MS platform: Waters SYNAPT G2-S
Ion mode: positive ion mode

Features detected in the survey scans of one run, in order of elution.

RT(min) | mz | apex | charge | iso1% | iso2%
13.29 | 126.060 | 5.0e2 | - | - | -
13.29 | 113.101 | 4.9e2 | - | - | -
13.32 | 229.117 | 5.6e2 | - | - | -
13.32 | 213.035 | 5.4e2 | - | - | -
13.32 | 519.349 | 5.1e2 | - | - | -
13.32 | 216.122 | 5.0e2 | - | - | -
13.36 | 122.065 | 3.4e3 | 1 | 13 | -
13.36 | 109.069 | 2.1e3 | - | - | -
13.36 | 114.096 | 1.2e3 | - | - | -
13.36 | 140.113 | 1.2e3 | - | - | -
13.36 | 730.596 | 7.2e2 | 1 | 60 | -
13.36 | 312.328 | 5.3e2 | - | - | -
13.39 | 154.128 | 5.2e2 | - | - | -
13.42 | 311.257 | 6.4e3 | 1 | 19 | -
13.42 | 901.459 | 2.5e3 | - | - | -
13.42 | 917.437 | 2.1e3 | - | - | -
13.42 | 327.232 | 2.0e3 | - | - | -
13.42 | 325.215 | 1.7e3 | - | - | -
13.42 | 355.286 | 1.3e3 | - | - | -
13.42 | 191.126 | 1.0e3 | - | - | -
13.42 | 123.086 | 9.4e2 | - | - | -
13.42 | 371.262 | 9.2e2 | - | - | -
13.42 | 568.496 | 7.8e2 | - | - | -
13.42 | 271.093 | 6.9e2 | - | - | -
13.42 | 747.591 | 5.3e2 | - | - | -
13.48 | 175.093 | 2.3e3 | - | - | -
13.48 | 664.561 | 9.2e2 | 1 | 51 | -
13.48 | 173.077 | 7.2e2 | - | - | -
13.48 | 524.469 | 6.9e2 | - | - | -
13.48 | 593.364 | 6.8e2 | - | - | -
13.48 | 208.153 | 6.5e2 | - | - | -
13.48 | 123.060 | 5.9e2 | - | - | -
13.48 | 200.089 | 5.8e2 | - | - | -
13.48 | 427.314 | 5.8e2 | - | - | -
13.48 | 179.089 | 5.3e2 | - | - | -
13.48 | 108.049 | 5.2e2 | - | - | -
13.51 | 663.480 | 1.2e3 | 1 | 53 | -
13.51 | 85.069 | 5.4e2 | - | - | -
13.55 | 931.797 | 7.3e2 | - | - | -
13.55 | 147.061 | 7.3e2 | - | - | -
13.55 | 135.073 | 6.4e2 | - | - | -
13.58 | 153.108 | 4.1e3 | - | - | -
13.58 | 111.085 | 4.1e3 | - | - | -
13.58 | 163.093 | 2.9e3 | - | - | -
13.58 | 256.262 | 2.4e3 | - | - | -
13.58 | 202.105 | 1.2e3 | - | - | -
13.58 | 144.977 | 1.2e3 | - | - | -
13.58 | 243.133 | 5.9e2 | - | - | -
13.58 | 337.239 | 5.6e2 | - | - | -
13.58 | 128.112 | 5.5e2 | - | - | -
13.58 | 327.082 | 5.0e2 | - | - | -
13.61 | 165.109 | 2.0e3 | - | - | -
13.61 | 340.325 | 1.4e3 | - | - | -
13.61 | 228.267 | 6.6e2 | - | - | -
13.61 | 536.181 | 6.5e2 | - | - | -
13.61 | 164.089 | 6.2e2 | - | - | -
13.61 | 752.614 | 6.2e2 | - | - | -
13.61 | 166.092 | 5.7e2 | - | - | -
13.61 | 218.151 | 5.4e2 | - | - | -
13.61 | 135.086 | 5.3e2 | - | - | -
13.61 | 458.286 | 5.2e2 | - | - | -
13.61 | 599.463 | 5.1e2 | - | - | -
13.65 | 840.677 | 2.0e3 | 1 | 55 | -
13.65 | 537.183 | 6.5e2 | 1 | 52 | -
13.65 | 523.486 | 6.1e2 | - | - | -
13.65 | 663.490 | 5.3e2 | - | - | -
13.70 | 270.279 | 8.0e3 | - | - | -
13.70 | 174.085 | 1.6e3 | - | - | -
13.70 | 204.121 | 1.2e3 | - | - | -
13.70 | 113.064 | 9.8e2 | - | - | -
13.70 | 494.578 | 9.1e2 | 1 | 33 | -
13.70 | 143.954 | 7.5e2 | - | - | -
13.70 | 121.070 | 6.7e2 | - | - | -
13.74 | 151.092 | 4.0e3 | - | - | -
13.74 | 112.080 | 3.4e3 | - | - | -
13.74 | 190.105 | 1.7e3 | - | - | -
13.74 | 161.077 | 1.5e3 | - | - | -
13.74 | 282.279 | 1.4e3 | - | - | -
13.74 | 95.054 | 1.1e3 | - | - | -
13.74 | 120.049 | 8.2e2 | - | - | -
13.74 | 193.104 | 6.6e2 | - | - | -
13.74 | 233.149 | 6.5e2 | - | - | -
13.74 | 132.050 | 6.3e2 | - | - | -
13.74 | 137.102 | 5.8e2 | - | - | -
13.74 | 245.149 | 5.7e2 | - | - | -
13.74 | 203.101 | 5.3e2 | - | - | -
13.74 | 932.804 | 5.0e2 | - | - | -
13.77 | 550.645 | 7.0e3 | 1 | 42 | 11
13.77 | 110.065 | 4.1e3 | - | - | -
13.77 | 640.610 | 2.8e3 | - | - | -
13.77 | 441.307 | 2.2e3 | - | - | -
13.77 | 231.133 | 8.8e2 | - | - | -
13.77 | 551.520 | 8.4e2 | - | - | -
13.77 | 677.461 | 6.9e2 | - | - | -
13.77 | 70.058 | 6.2e2 | - | - | -
13.77 | 154.110 | 5.8e2 | - | - | -
13.77 | 164.077 | 5.4e2 | - | - | -
13.77 | 427.289 | 5.4e2 | - | - | -
13.77 | 135.074 | 5.0e2 | - | - | -
13.80 | 124.081 | 5.3e3 | 1 | 10 | -
13.80 | 136.081 | 2.9e3 | - | - | -
13.80 | 192.120 | 2.1e3 | - | - | -
13.80 | 150.097 | 1.8e3 | - | - | -
13.80 | 180.120 | 1.5e3 | - | - | -
13.80 | 167.124 | 1.4e3 | - | - | -
13.80 | 125.076 | 9.7e2 | - | - | -
13.80 | 189.109 | 7.6e2 | - | - | -
13.80 | 107.054 | 7.6e2 | - | - | -
13.80 | 169.140 | 6.9e2 | - | - | -
13.80 | 196.153 | 6.8e2 | - | - | -
13.80 | 193.141 | 6.0e2 | - | - | -
13.80 | 684.601 | 5.3e2 | - | - | -
13.80 | 788.634 | 4.9e2 | 1 | 68 | 77
13.84 | 126.096 | 2.5e3 | - | - | -
13.84 | 610.598 | 1.7e3 | - | - | -
13.84 | 134.065 | 1.7e3 | - | - | -
13.84 | 137.077 | 1.6e3 | - | - | -
13.84 | 177.109 | 1.6e3 | - | - | -
13.84 | 152.113 | 1.1e3 | - | - | -
13.84 | 206.137 | 7.9e2 | - | - | -
13.84 | 284.295 | 7.7e2 | - | - | -
13.84 | 247.166 | 5.0e2 | - | - | -
13.87 | 429.249 | 3.2e3 | 1 | 22 | 20
13.87 | 103.949 | 1.5e3 | - | - | -
13.87 | 179.125 | 1.4e3 | - | - | -
13.87 | 217.117 | 8.2e2 | - | - | -
13.93 | 393.304 | 5.8e3 | 1 | 25 | -
13.93 | 413.275 | 5.1e3 | 1 | 28 | -
13.93 | 178.104 | 1.4e3 | 1 | 17 | -
13.93 | 111.072 | 1.2e3 | - | - | -
13.93 | 453.795 | 1.0e3 | - | - | -
13.93 | 149.018 | 9.2e2 | - | - | -
13.93 | 123.086 | 7.2e2 | - | - | -
13.93 | 442.310 | 6.9e2 | - | - | -
13.93 | 170.091 | 6.2e2 | - | - | -
13.93 | 599.470 | 5.3e2 | - | - | -
13.96 | 409.280 | 2.5e3 | - | - | -
13.96 | 133.057 | 1.3e3 | - | - | -
13.96 | 236.167 | 7.4e2 | - | - | -
13.96 | 219.133 | 6.6e2 | - | - | -
13.96 | 675.543 | 5.4e2 | - | - | -
13.96 | 176.102 | 5.4e2 | - | - | -
13.96 | 81.038 | 5.2e2 | - | - | -
13.96 | 101.958 | 5.1e2 | - | - | -
13.99 | 441.331 | 7.7e2 | - | - | -
13.99 | 947.789 | 5.2e2 | - | - | -
14.03 | 181.104 | 1.1e3 | - | - | -
14.03 | 140.076 | 8.2e2 | - | - | -
14.03 | 575.121 | 8.1e2 | - | - | -
14.03 | 162.097 | 7.4e2 | - | - | -
14.03 | 165.072 | 6.2e2 | - | - | -
14.03 | 703.576 | 6.0e2 | - | - | -
14.03 | 140.989 | 5.2e2 | - | - | -
14.03 | 121.057 | 4.9e2 | - | - | -
14.03 | 225.110 | 4.9e2 | - | - | -
14.06 | 796.649 | 3.3e3 | 1 | 41 | 16
14.06 | 138.097 | 2.5e3 | - | - | -
14.06 | 176.089 | 1.3e3 | - | - | -
14.06 | 696.677 | 1.2e3 | - | - | -
14.06 | 139.092 | 9.2e2 | - | - | -
14.06 | 931.799 | 8.7e2 | - | - | -
14.06 | 167.088 | 6.3e2 | - | - | -
14.06 | 326.219 | 5.9e2 | - | - | -
14.06 | 614.470 | 5.3e2 | - | - | -
14.09 | 537.504 | 8.9e2 | - | - | -
14.09 | 164.113 | 8.4e2 | - | - | -
14.09 | 98.065 | 5.9e2 | - | - | -
14.09 | 620.531 | 5.4e2 | - | - | -
14.15 | 149.077 | 2.9e3 | 1 | 16 | -
14.15 | 148.081 | 1.7e3 | - | - | -
14.15 | 722.576 | 6.3e2 | 2 | 97 | -
14.18 | 135.061 | 1.1e3 | - | - | -
14.18 | 635.511 | 9.4e2 | - | - | -
14.18 | 395.214 | 8.3e2 | - | - | -
14.18 | 176.099 | 6.1e2 | - | - | -
14.18 | 599.461 | 5.0e2 | - | - | -
14.21 | 733.563 | 7.1e2 | - | - | -
14.21 | 469.338 | 5.3e2 | - | - | -
14.25 | 666.665 | 1.4e3 | 1 | 49 | -
14.25 | 948.776 | 6.7e2 | 1 | 62 | -
14.25 | 584.492 | 6.3e2 | - | - | -
14.25 | 789.633 | 5.6e2 | 1 | 51 | -
14.28 | 457.283 | 1.9e3 | - | - | -
14.28 | 505.197 | 1.4e3 | - | - | -
14.28 | 761.602 | 1.1e3 | - | - | -
14.28 | 485.316 | 6.2e2 | - | - | -
14.28 | 216.835 | 5.3e2 | - | - | -
14.28 | 565.332 | 5.1e2 | - | - | -
14.33 | 839.326 | 1.5e3 | - | - | -
14.33 | 636.013 | 1.1e3 | - | - | -
14.33 | 182.186 | 9.4e2 | - | - | -
14.33 | 187.094 | 6.8e2 | - | - | -
14.33 | 703.519 | 5.4e2 | - | - | -
14.33 | 152.095 | 5.0e2 | - | - | -
14.37 | 369.302 | 1.2e3 | - | - | -
14.37 | 385.278 | 8.8e2 | - | - | -
14.37 | 325.273 | 8.8e2 | - | - | -
14.37 | 473.313 | 8.5e2 | - | - | -
14.37 | 677.499 | 7.7e2 | 1 | 69 | -
14.37 | 717.535 | 7.3e2 | - | - | -
14.37 | 429.305 | 7.0e2 | - | - | -
14.37 | 214.105 | 5.9e2 | - | - | -
14.37 | 451.183 | 5.7e2 | - | - | -
14.37 | 670.583 | 5.7e2 | - | - | -
14.37 | 787.614 | 5.0e2 | - | - | -
14.39 | 551.521 | 7.2e2 | - | - | -
14.39 | 274.872 | 5.3e2 | - | - | -
14.39 | 200.859 | 5.0e2 | - | - | -
14.39 | 762.604 | 4.8e2 | - | - | -
14.42 | 522.613 | 2.5e3 | 1 | 47 | -
14.42 | 691.519 | 2.0e3 | 1 | 40 | 20
14.42 | 947.775 | 1.6e3 | 1 | 30 | -
14.42 | 230.137 | 6.6e2 | - | - | -
14.42 | 932.810 | 5.4e2 | - | - | -
14.44 | 705.533 | 1.6e3 | 1 | 47 | 22
14.44 | 719.550 | 1.4e3 | 1 | 54 | -
14.44 | 242.924 | 7.4e2 | - | - | -
14.44 | 122.918 | 7.3e2 | - | - | -
14.44 | 90.970 | 7.2e2 | - | - | -
14.44 | 258.898 | 7.0e2 | - | - | -
14.44 | 693.548 | 6.2e2 | 2 | 73 | -
14.44 | 577.467 | 5.3e2 | - | - | -
14.44 | 677.507 | 4.9e2 | - | - | -
14.47 | 752.618 | 2.7e3 | 1 | 44 | 10
14.47 | 621.398 | 9.2e2 | - | - | -
14.47 | 840.329 | 7.6e2 | - | - | -
14.47 | 693.559 | 6.4e2 | 2 | 72 | -
14.47 | 747.588 | 6.0e2 | - | - | -
14.47 | 757.575 | 5.6e2 | - | - | -
14.47 | 627.243 | 4.9e2 | - | - | -
14.56 | 338.346 | 2.4e3 | 1 | 30 | -
14.59 | 98.955 | 3.0e4 | - | - | -
14.59 | 139.982 | 2.1e4 | - | - | -
14.59 | 100.950 | 1.1e4 | 1 | 5 | 17
14.59 | 141.977 | 7.5e3 | 1 | 6 | 12
14.59 | 124.958 | 5.0e3 | - | - | -
14.59 | 115.958 | 3.0e3 | - | - | -
14.59 | 99.962 | 2.5e3 | - | - | -
14.59 | 250.861 | 2.4e3 | - | - | -
14.59 | 90.500 | 2.3e3 | - | - | -
14.59 | 126.954 | 2.1e3 | - | - | -
14.59 | 99.506 | 1.8e3 | - | - | -
14.59 | 78.992 | 1.5e3 | - | - | -
14.59 | 140.990 | 1.4e3 | - | - | -
14.59 | 143.953 | 1.4e3 | - | - | -
14.59 | 117.953 | 8.7e2 | - | - | -
14.59 | 167.981 | 8.6e2 | - | - | -
14.59 | 122.958 | 8.3e2 | - | - | -
14.59 | 100.503 | 8.0e2 | - | - | -
14.59 | 87.998 | 7.9e2 | - | - | -
14.59 | 243.882 | 7.7e2 | - | - | -
14.59 | 101.958 | 7.2e2 | - | - | -
14.59 | 145.949 | 6.9e2 | - | - | -
14.59 | 69.986 | 6.9e2 | - | - | -
14.59 | 138.975 | 5.6e2 | - | - | -
14.62 | 84.953 | 2.0e4 | - | - | -
14.62 | 232.888 | 6.1e3 | - | - | -
14.62 | 230.887 | 3.7e3 | - | - | -
14.62 | 125.980 | 3.5e3 | - | - | -
14.62 | 234.884 | 2.9e3 | - | - | -
14.62 | 184.880 | 2.2e3 | - | - | -
14.62 | 165.986 | 1.9e3 | - | - | -
14.62 | 182.958 | 1.2e3 | 1 | 18 | -
14.62 | 91.498 | 1.2e3 | - | - | -
14.62 | 97.985 | 1.1e3 | - | - | -
14.62 | 156.884 | 9.0e2 | - | - | -
14.62 | 186.999 | 8.8e2 | - | - | -
14.62 | 225.909 | 7.7e2 | - | - | -
14.62 | 112.960 | 6.5e2 | - | - | -
14.62 | 503.217 | 5.6e2 | - | - | -
14.62 | 140.955 | 5.3e2 | - | - | -
14.62 | 104.948 | 5.2e2 | - | - | -
14.62 | 197.913 | 5.0e2 | - | - | -
14.69 | 137.959 | 1.1e3 | - | - | -
14.85 | 131.924 | 1.4e3 | - | - | -
14.87 | 101.943 | 1.6e3 | - | - | -
14.87 | 142.971 | 1.2e3 | - | - | -
14.87 | 293.855 | 5.2e2 | - | - | -
